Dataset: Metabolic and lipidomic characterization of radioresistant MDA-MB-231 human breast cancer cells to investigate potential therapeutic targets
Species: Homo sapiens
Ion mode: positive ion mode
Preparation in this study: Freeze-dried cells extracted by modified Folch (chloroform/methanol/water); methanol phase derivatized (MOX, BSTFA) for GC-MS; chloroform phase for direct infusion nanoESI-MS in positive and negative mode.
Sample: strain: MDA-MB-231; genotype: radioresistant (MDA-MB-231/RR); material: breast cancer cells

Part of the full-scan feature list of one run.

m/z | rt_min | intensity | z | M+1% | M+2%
798.7 | 1.04 | 1.3e4 | - | - | -
810.8 | 1.04 | 1.3e4 | 1 | 82 | -
745.3 | 1.04 | 1.3e4 | - | - | -
1034.3 | 1.04 | 1.3e4 | 1 | 86 | -
623.0 | 1.04 | 1.3e4 | - | - | -
590.5 | 1.04 | 1.3e4 | - | - | -
815.7 | 1.04 | 1.3e4 | - | - | -
590.9 | 1.04 | 1.3e4 | - | - | -
775.1 | 1.04 | 1.3e4 | - | - | -
611.8 | 1.04 | 1.3e4 | - | - | -
824.5 | 1.04 | 1.3e4 | - | - | -
707.5 | 1.04 | 1.2e4 | - | - | -
616.0 | 1.04 | 1.2e4 | - | - | -
642.2 | 1.04 | 1.2e4 | - | - | -
508.6 | 1.04 | 1.2e4 | - | - | -
824.9 | 1.04 | 1.2e4 | - | - | -
818.5 | 1.04 | 2.5e4 | - | - | -
819.6 | 1.04 | 2.2e4 | - | - | -
895.8 | 1.04 | 2.0e4 | - | - | -
593.9 | 1.04 | 2.0e4 | - | - | -
592.4 | 1.04 | 1.9e4 | - | - | -
578.4 | 1.04 | 1.8e4 | 1 | 55 | -
799.8 | 1.04 | 1.8e4 | - | - | -
612.8 | 1.04 | 1.7e4 | 1 | 54 | -
817.8 | 1.04 | 1.7e4 | - | - | -
614.7 | 1.04 | 1.7e4 | - | - | -
821.0 | 1.04 | 1.6e4 | 1 | 77 | -
799.6 | 1.04 | 1.6e4 | - | - | -
733.5 | 1.04 | 1.6e4 | 1 | 67 | -
625.1 | 1.04 | 1.6e4 | - | - | -
608.4 | 1.04 | 1.6e4 | - | - | -
815.9 | 1.04 | 1.5e4 | - | - | -
768.6 | 1.04 | 1.5e4 | 1 | 48 | -
758.9 | 1.04 | 1.5e4 | - | - | -
1039.2 | 1.04 | 1.5e4 | - | - | -
578.1 | 1.04 | 1.5e4 | - | - | -
626.5 | 1.04 | 1.5e4 | - | - | -
703.4 | 1.04 | 1.5e4 | - | - | -
613.3 | 1.04 | 1.5e4 | - | - | -
627.2 | 1.04 | 1.4e4 | 1 | 60 | -
626.7 | 1.04 | 1.4e4 | 1 | 64 | -
759.5 | 1.04 | 1.4e4 | - | - | -
826.9 | 1.04 | 1.4e4 | 1 | 76 | -
685.9 | 1.04 | 1.4e4 | 1 | 70 | -
685.2 | 1.04 | 1.4e4 | - | - | -
746.5 | 1.04 | 1.4e4 | 1 | 62 | -
467.1 | 1.04 | 1.4e4 | - | - | -
784.7 | 1.04 | 1.3e4 | - | - | -
894.9 | 1.04 | 1.3e4 | - | - | -
776.4 | 1.04 | 1.3e4 | 1 | 54 | -
533.3 | 1.04 | 1.3e4 | - | - | -
596.2 | 1.04 | 1.3e4 | - | - | -
744.4 | 1.04 | 1.3e4 | - | - | -
640.9 | 1.04 | 1.3e4 | - | - | -
746.2 | 1.04 | 1.3e4 | 1 | 67 | -
833.2 | 1.04 | 1.3e4 | - | - | -
808.6 | 1.04 | 1.3e4 | 1 | 83 | -
704.2 | 1.04 | 1.2e4 | - | - | -
775.4 | 1.04 | 1.2e4 | - | - | -
676.5 | 1.04 | 1.2e4 | 1 | 66 | -
1010.6 | 1.04 | 2.3e4 | - | - | -
758.6 | 1.04 | 2.2e4 | 1 | 61 | -
594.6 | 1.04 | 2.0e4 | - | - | -
609.4 | 1.04 | 1.8e4 | - | - | -
1010.1 | 1.04 | 1.6e4 | - | - | -
608.2 | 1.04 | 1.6e4 | - | - | -
592.9 | 1.04 | 1.6e4 | - | - | -
563.0 | 1.04 | 1.6e4 | 1 | 58 | -
784.4 | 1.04 | 1.6e4 | 1 | 68 | -
817.2 | 1.04 | 1.6e4 | - | - | -
816.1 | 1.04 | 1.5e4 | - | - | -
579.2 | 1.04 | 1.5e4 | 1 | 58 | -
1036.3 | 1.04 | 1.5e4 | 1 | 79 | -
834.1 | 1.04 | 1.4e4 | - | - | -
1038.8 | 1.04 | 1.4e4 | - | - | -
833.5 | 1.04 | 1.4e4 | 1 | 78 | -
639.3 | 1.04 | 1.4e4 | - | - | -
810.2 | 1.04 | 1.3e4 | - | - | -
816.5 | 1.04 | 1.3e4 | - | - | -
626.1 | 1.04 | 1.3e4 | - | - | -
830.9 | 1.04 | 1.2e4 | 1 | 83 | -
822.8 | 1.04 | 1.2e4 | - | - | -
734.7 | 1.04 | 1.2e4 | 1 | 75 | -
782.2 | 1.04 | 1.2e4 | - | - | -
585.3 | 1.04 | 2.6e4 | 1 | 43 | -
610.8 | 1.04 | 2.3e4 | 1 | 53 | -
595.2 | 1.04 | 1.9e4 | - | - | -
595.0 | 1.04 | 1.9e4 | - | - | -
797.3 | 1.04 | 1.8e4 | 1 | 66 | -
1009.4 | 1.04 | 1.6e4 | - | - | -
805.2 | 1.04 | 1.6e4 | 1 | 58 | -
782.5 | 1.04 | 1.5e4 | 1 | 78 | -
896.3 | 1.04 | 1.5e4 | 1 | 73 | -
796.1 | 1.04 | 1.3e4 | 1 | 81 | -
833.8 | 1.04 | 1.3e4 | - | - | -
1036.9 | 1.04 | 1.3e4 | 1 | 61 | -
832.9 | 1.04 | 1.2e4 | - | - | -
624.2 | 1.04 | 1.2e4 | - | - | -
815.0 | 1.04 | 1.5e4 | - | - | -
784.9 | 1.04 | 1.3e4 | - | - | -
593.6 | 1.04 | 1.3e4 | - | - | -
835.4 | 1.04 | 1.3e4 | - | - | -
814.8 | 1.04 | 1.2e4 | - | - | -
818.2 | 1.05 | 1.8e4 | - | - | -
684.0 | 1.05 | 1.4e4 | - | - | -
1009.1 | 1.05 | 2.3e4 | - | - | -
832.7 | 1.05 | 1.7e4 | - | - | -
896.6 | 1.05 | 1.5e4 | - | - | -
1014.3 | 1.05 | 1.4e4 | - | - | -
808.3 | 1.05 | 1.4e4 | - | - | -
896.9 | 1.05 | 1.3e4 | - | - | -
827.1 | 1.05 | 1.3e4 | - | - | -
594.3 | 1.05 | 1.3e4 | - | - | -
606.8 | 1.05 | 1.3e4 | - | - | -
985.0 | 1.05 | 1.2e4 | - | - | -
616.6 | 1.05 | 1.2e4 | - | - | -
789.3 | 1.06 | 2.5e4 | 1 | 78 | -
788.8 | 1.06 | 2.4e4 | - | - | -
762.8 | 1.06 | 2.2e4 | - | - | -
761.8 | 1.06 | 2.1e4 | - | - | -
789.9 | 1.06 | 2.1e4 | - | - | -
821.3 | 1.06 | 1.8e4 | 1 | 69 | -
763.4 | 1.06 | 1.8e4 | 1 | 71 | -
791.0 | 1.06 | 1.8e4 | 1 | 72 | -
820.8 | 1.06 | 1.7e4 | - | - | -
822.0 | 1.06 | 1.4e4 | - | - | -
897.9 | 1.06 | 1.4e4 | - | - | -
1014.5 | 1.06 | 1.3e4 | - | - | -
897.5 | 1.06 | 1.3e4 | - | - | -
614.5 | 1.06 | 1.2e4 | - | - | -
615.2 | 1.07 | 1.3e4 | - | - | -
800.2 | 1.07 | 2.2e4 | - | - | -
585.2 | 1.07 | 1.8e4 | 1 | 60 | -
895.9 | 1.07 | 1.7e4 | 1 | 54 | -
610.6 | 1.07 | 1.6e4 | - | - | -
608.3 | 1.07 | 1.4e4 | - | - | -
611.0 | 1.07 | 1.4e4 | - | - | -
608.7 | 1.07 | 1.3e4 | - | - | -
532.1 | 1.07 | 1.3e4 | 1 | 47 | -
823.2 | 1.07 | 1.2e4 | 1 | 66 | -
819.0 | 1.08 | 2.4e4 | 1 | 66 | -
1010.4 | 1.08 | 2.0e4 | - | - | -
732.5 | 1.08 | 2.0e4 | 1 | 41 | -
578.7 | 1.08 | 1.8e4 | - | - | -
1009.3 | 1.08 | 1.7e4 | - | - | -
895.4 | 1.08 | 1.6e4 | 1 | 62 | -
832.1 | 1.08 | 1.5e4 | - | - | -
788.6 | 1.08 | 1.5e4 | - | - | -
592.9 | 1.08 | 1.4e4 | - | - | -
595.0 | 1.08 | 1.4e4 | 1 | 60 | -
760.0 | 1.08 | 1.4e4 | - | - | -
625.0 | 1.08 | 1.3e4 | 1 | 64 | -
818.4 | 1.08 | 1.3e4 | - | - | -
609.2 | 1.08 | 1.3e4 | - | - | -
817.6 | 1.08 | 1.3e4 | - | - | -
608.9 | 1.08 | 1.3e4 | - | - | -
592.5 | 1.08 | 1.3e4 | - | - | -
823.5 | 1.08 | 1.2e4 | 1 | 70 | -
594.6 | 1.08 | 1.2e4 | - | - | -
761.0 | 1.08 | 1.5e4 | - | - | -
819.3 | 1.08 | 1.5e4 | 1 | 70 | -
822.8 | 1.08 | 1.5e4 | - | - | -
585.7 | 1.08 | 1.2e4 | - | - | -
614.7 | 1.08 | 1.2e4 | - | - | -
610.6 | 1.10 | 1.2e4 | - | - | -
615.1 | 1.10 | 1.2e4 | 1 | 55 | 17
506.8 | 1.11 | 1.5e4 | - | - | -
760.7 | 1.16 | 2.2e4 | 1 | 44 | 20
506.9 | 1.16 | 1.6e4 | 1 | 30 | 16
615.4 | 1.16 | 1.4e4 | 1 | 47 | -
760.6 | 1.20 | 1.3e4 | 1 | 43 | -
614.0 | 1.22 | 1.8e4 | - | - | -
618.2 | 1.22 | 1.4e4 | - | - | -
598.4 | 1.22 | 1.6e4 | - | - | -
610.4 | 1.22 | 1.6e4 | - | - | -
786.4 | 1.22 | 1.5e4 | - | - | -
632.8 | 1.22 | 1.4e4 | - | - | -
760.4 | 1.22 | 2.4e4 | - | - | -
800.3 | 1.22 | 2.2e4 | - | - | -
507.6 | 1.22 | 2.2e4 | - | - | -
804.6 | 1.22 | 2.0e4 | - | - | -
799.9 | 1.22 | 1.5e4 | - | - | -
805.0 | 1.22 | 1.4e4 | - | - | -
816.6 | 1.22 | 1.3e4 | - | - | -
608.6 | 1.22 | 1.3e4 | - | - | -
798.8 | 1.22 | 1.3e4 | - | - | -
607.9 | 1.22 | 1.3e4 | - | - | -
578.4 | 1.22 | 1.3e4 | - | - | -
610.6 | 1.23 | 2.1e4 | - | - | -
611.0 | 1.23 | 2.1e4 | - | - | -
624.9 | 1.23 | 2.0e4 | - | - | -
594.2 | 1.23 | 1.9e4 | - | - | -
613.1 | 1.23 | 1.9e4 | - | - | -
595.0 | 1.23 | 1.8e4 | - | - | -
611.4 | 1.23 | 1.8e4 | - | - | -
822.9 | 1.23 | 1.7e4 | 1 | 78 | -
609.4 | 1.23 | 1.6e4 | - | - | -
823.2 | 1.23 | 1.5e4 | - | - | -
758.2 | 1.23 | 1.4e4 | - | - | -
731.2 | 1.23 | 1.3e4 | - | - | -
687.8 | 1.23 | 1.3e4 | - | - | -
706.5 | 1.23 | 1.2e4 | - | - | -
831.5 | 1.23 | 1.2e4 | - | - | -
598.1 | 1.24 | 1.6e4 | - | - | -
782.3 | 1.24 | 1.4e4 | 1 | 80 | -
616.0 | 1.24 | 1.4e4 | - | - | -
610.9 | 1.24 | 2.6e4 | - | - | -
608.1 | 1.24 | 2.5e4 | - | - | -
732.3 | 1.24 | 2.3e4 | 1 | 57 | -
592.6 | 1.24 | 2.3e4 | - | - | -
609.8 | 1.24 | 2.1e4 | - | - | -
895.5 | 1.24 | 2.0e4 | - | - | -
593.4 | 1.24 | 2.0e4 | - | - | -
687.0 | 1.24 | 1.9e4 | - | - | -
584.9 | 1.24 | 1.9e4 | - | - | -
610.3 | 1.24 | 1.9e4 | - | - | -
720.3 | 1.24 | 1.9e4 | 1 | 52 | -
577.0 | 1.24 | 1.8e4 | - | - | -
613.0 | 1.24 | 1.8e4 | - | - | -
758.2 | 1.24 | 1.8e4 | - | - | -
686.5 | 1.24 | 1.8e4 | 1 | 58 | -
630.5 | 1.24 | 1.7e4 | - | - | -
797.3 | 1.24 | 1.7e4 | - | - | -
532.1 | 1.24 | 1.6e4 | 1 | 41 | -
784.6 | 1.24 | 1.6e4 | - | - | -
563.2 | 1.24 | 1.6e4 | - | - | -
1009.3 | 1.24 | 1.6e4 | - | - | -
809.3 | 1.24 | 1.6e4 | 1 | 54 | -
734.4 | 1.24 | 1.6e4 | 1 | 60 | -
616.7 | 1.24 | 1.5e4 | - | - | -
593.7 | 1.24 | 1.5e4 | - | - | -
622.9 | 1.24 | 1.5e4 | - | - | -
746.5 | 1.24 | 1.5e4 | - | - | -
564.5 | 1.24 | 1.5e4 | - | - | -
814.8 | 1.24 | 1.5e4 | 1 | 61 | -
1039.5 | 1.24 | 1.5e4 | - | - | -
596.2 | 1.24 | 1.5e4 | - | - | -
626.5 | 1.24 | 1.4e4 | - | - | -
576.6 | 1.24 | 1.4e4 | - | - | -
798.9 | 1.24 | 1.4e4 | - | - | -
707.9 | 1.24 | 1.4e4 | 1 | 59 | -
590.6 | 1.24 | 1.4e4 | - | - | -
629.2 | 1.24 | 1.4e4 | - | - | -
733.3 | 1.24 | 1.4e4 | - | - | -
776.4 | 1.24 | 1.4e4 | - | - | -
642.0 | 1.24 | 1.3e4 | 1 | 57 | -
705.7 | 1.24 | 1.3e4 | - | - | -
632.7 | 1.24 | 1.3e4 | - | - | -
585.6 | 1.24 | 1.3e4 | 1 | 60 | -
685.7 | 1.24 | 1.3e4 | - | - | -
591.9 | 1.24 | 1.3e4 | - | - | -
703.8 | 1.24 | 1.2e4 | - | - | -
805.0 | 1.24 | 1.2e4 | - | - | -
564.1 | 1.24 | 1.2e4 | - | - | -
592.2 | 1.24 | 1.2e4 | - | - | -
806.8 | 1.24 | 1.2e4 | 1 | 51 | -
837.6 | 1.24 | 1.2e4 | 1 | 51 | -
819.4 | 1.24 | 2.5e4 | - | - | -
761.4 | 1.24 | 2.0e4 | - | - | -
614.6 | 1.24 | 2.0e4 | - | - | -
687.4 | 1.24 | 1.6e4 | 1 | 46 | -
815.5 | 1.24 | 1.4e4 | - | - | -
825.8 | 1.24 | 1.4e4 | - | - | -
896.2 | 1.24 | 1.3e4 | - | - | -
831.5 | 1.24 | 1.3e4 | - | - | -
707.8 | 1.24 | 1.3e4 | 1 | 65 | -
792.6 | 1.24 | 1.3e4 | 1 | 59 | -
627.8 | 1.24 | 1.3e4 | - | - | -
790.3 | 1.24 | 1.3e4 | - | - | -
823.4 | 1.24 | 1.2e4 | - | - | -
614.3 | 1.24 | 1.2e4 | - | - | -
853.0 | 1.24 | 1.2e4 | - | - | -
821.8 | 1.26 | 1.4e4 | - | - | -
1035.3 | 1.27 | 1.3e4 | - | - | -
896.9 | 1.27 | 1.5e4 | - | - | -
822.6 | 1.27 | 2.0e4 | - | - | -
630.8 | 1.27 | 1.9e4 | - | - | -
627.0 | 1.27 | 1.8e4 | - | - | -
796.1 | 1.27 | 1.4e4 | - | - | -
795.8 | 1.27 | 1.3e4 | - | - | -
809.4 | 1.27 | 1.3e4 | - | - | -
607.2 | 1.27 | 1.5e4 | - | - | -
508.5 | 1.27 | 1.5e4 | - | - | -
706.4 | 1.27 | 1.4e4 | - | - | -
814.2 | 1.27 | 1.2e4 | - | - | -
782.4 | 1.27 | 1.9e4 | - | - | -
703.5 | 1.27 | 1.8e4 | - | - | -
823.5 | 1.27 | 1.8e4 | - | - | -
532.1 | 1.27 | 1.8e4 | - | - | -
831.9 | 1.27 | 1.7e4 | - | - | -
719.4 | 1.27 | 1.6e4 | - | - | -
721.5 | 1.27 | 1.5e4 | - | - | -
805.5 | 1.27 | 1.5e4 | - | - | -
833.8 | 1.27 | 1.4e4 | - | - | -
762.7 | 1.27 | 1.3e4 | - | - | -
775.5 | 1.27 | 1.3e4 | - | - | -
706.7 | 1.27 | 1.3e4 | - | - | -
632.8 | 1.28 | 2.3e4 | - | - | -
816.8 | 1.28 | 2.3e4 | - | - | -
600.8 | 1.28 | 1.9e4 | - | - | -
633.1 | 1.28 | 1.9e4 | - | - | -
784.3 | 1.28 | 1.7e4 | - | - | -
830.9 | 1.28 | 1.6e4 | - | - | -
809.7 | 1.28 | 1.6e4 | - | - | -
646.7 | 1.28 | 1.6e4 | - | - | -
831.7 | 1.28 | 1.5e4 | - | - | -
686.9 | 1.28 | 1.5e4 | - | - | -
805.8 | 1.28 | 1.4e4 | - | - | -
746.6 | 1.28 | 1.4e4 | - | - | -
772.6 | 1.28 | 1.4e4 | 1 | 71 | -
644.9 | 1.28 | 1.3e4 | - | - | -
774.0 | 1.28 | 1.3e4 | - | - | -
623.9 | 1.28 | 1.3e4 | - | - | -
504.4 | 1.28 | 1.3e4 | - | - | -
796.9 | 1.28 | 1.3e4 | - | - | -
577.8 | 1.28 | 1.2e4 | - | - | -
582.8 | 1.28 | 1.2e4 | - | - | -
784.1 | 1.28 | 1.2e4 | - | - | -
818.2 | 1.28 | 2.6e4 | - | - | -
824.7 | 1.28 | 2.2e4 | - | - | -
758.3 | 1.28 | 2.0e4 | 1 | 76 | -
586.2 | 1.28 | 1.5e4 | - | - | -
1008.5 | 1.28 | 1.5e4 | - | - | -
821.5 | 1.28 | 1.5e4 | - | - | -
780.3 | 1.28 | 1.4e4 | - | - | -
576.9 | 1.28 | 1.4e4 | - | - | -
584.2 | 1.28 | 1.3e4 | - | - | -
734.4 | 1.28 | 1.3e4 | 1 | 63 | -
984.9 | 1.28 | 1.3e4 | - | - | -
744.3 | 1.28 | 1.3e4 | - | - | -
600.1 | 1.28 | 1.3e4 | - | - | -
759.0 | 1.28 | 2.1e4 | - | - | -
611.4 | 1.28 | 2.0e4 | - | - | -
783.6 | 1.28 | 1.8e4 | - | - | -
896.2 | 1.28 | 1.8e4 | - | - | -
624.8 | 1.28 | 1.8e4 | - | - | -
587.0 | 1.28 | 1.3e4 | - | - | -
537.3 | 1.28 | 1.2e4 | - | - | -
1054.6 | 1.28 | 1.2e4 | - | - | -
1032.9 | 1.28 | 1.2e4 | 1 | 95 | -
1042.3 | 1.28 | 1.2e4 | - | - | -
612.0 | 1.28 | 2.1e4 | - | - | -
760.0 | 1.28 | 2.0e4 | - | - | -
1009.0 | 1.28 | 2.0e4 | - | - | -
704.4 | 1.28 | 1.9e4 | 1 | 55 | -
813.3 | 1.28 | 1.7e4 | - | - | -
798.8 | 1.28 | 1.7e4 | - | - | -
485.4 | 1.28 | 1.5e4 | - | - | -
808.4 | 1.28 | 1.5e4 | - | - | -
894.8 | 1.28 | 1.5e4 | - | - | -
774.6 | 1.28 | 1.5e4 | - | - | -
707.3 | 1.28 | 1.4e4 | - | - | -
407.0 | 1.28 | 1.4e4 | - | - | -
623.0 | 1.28 | 1.4e4 | - | - | -
1037.3 | 1.28 | 1.3e4 | - | - | -
480.6 | 1.28 | 1.3e4 | - | - | -
798.1 | 1.28 | 1.2e4 | - | - | -
604.8 | 1.28 | 1.2e4 | - | - | -
638.8 | 1.28 | 1.2e4 | - | - | -
657.0 | 1.28 | 1.2e4 | - | - | -
799.8 | 1.28 | 2.6e4 | - | - | -
816.6 | 1.28 | 2.6e4 | - | - | -
822.6 | 1.28 | 2.6e4 | - | - | -
610.7 | 1.28 | 2.6e4 | - | - | -
578.6 | 1.28 | 2.3e4 | 1 | 53 | -
784.6 | 1.28 | 2.1e4 | - | - | -
610.4 | 1.28 | 2.1e4 | - | - | -
594.0 | 1.28 | 2.0e4 | - | - | -
832.9 | 1.28 | 2.0e4 | - | - | -
759.2 | 1.28 | 1.9e4 | - | - | -
815.9 | 1.28 | 1.8e4 | - | - | -
1168.4 | 1.28 | 1.8e4 | - | - | -
833.5 | 1.28 | 1.7e4 | - | - | -
810.4 | 1.28 | 1.6e4 | - | - | -
708.1 | 1.28 | 1.6e4 | - | - | -
776.4 | 1.28 | 1.6e4 | - | - | -
985.1 | 1.28 | 1.5e4 | - | - | -
613.7 | 1.28 | 1.5e4 | - | - | -
597.3 | 1.28 | 1.5e4 | - | - | -
684.9 | 1.28 | 1.4e4 | - | - | -
624.1 | 1.28 | 1.4e4 | - | - | -
806.7 | 1.28 | 1.4e4 | - | - | -
815.0 | 1.28 | 1.4e4 | - | - | -
1040.9 | 1.28 | 1.4e4 | - | - | -
1035.4 | 1.28 | 1.4e4 | - | - | -
835.7 | 1.28 | 1.3e4 | 1 | 69 | -
830.1 | 1.28 | 1.3e4 | - | - | -
1087.8 | 1.28 | 1.2e4 | 1 | 72 | -
583.0 | 1.28 | 1.2e4 | - | - | -
608.9 | 1.29 | 2.5e4 | - | - | -
592.8 | 1.29 | 2.5e4 | - | - | -
1010.0 | 1.29 | 2.3e4 | - | - | -
815.6 | 1.29 | 2.0e4 | - | - | -
609.7 | 1.29 | 2.0e4 | - | - | -
640.5 | 1.29 | 1.9e4 | - | - | -
825.3 | 1.29 | 1.9e4 | - | - | -
522.4 | 1.29 | 1.9e4 | 1 | 47 | -
625.1 | 1.29 | 1.9e4 | - | - | -
833.9 | 1.29 | 1.8e4 | - | - | -
628.9 | 1.29 | 1.7e4 | - | - | -
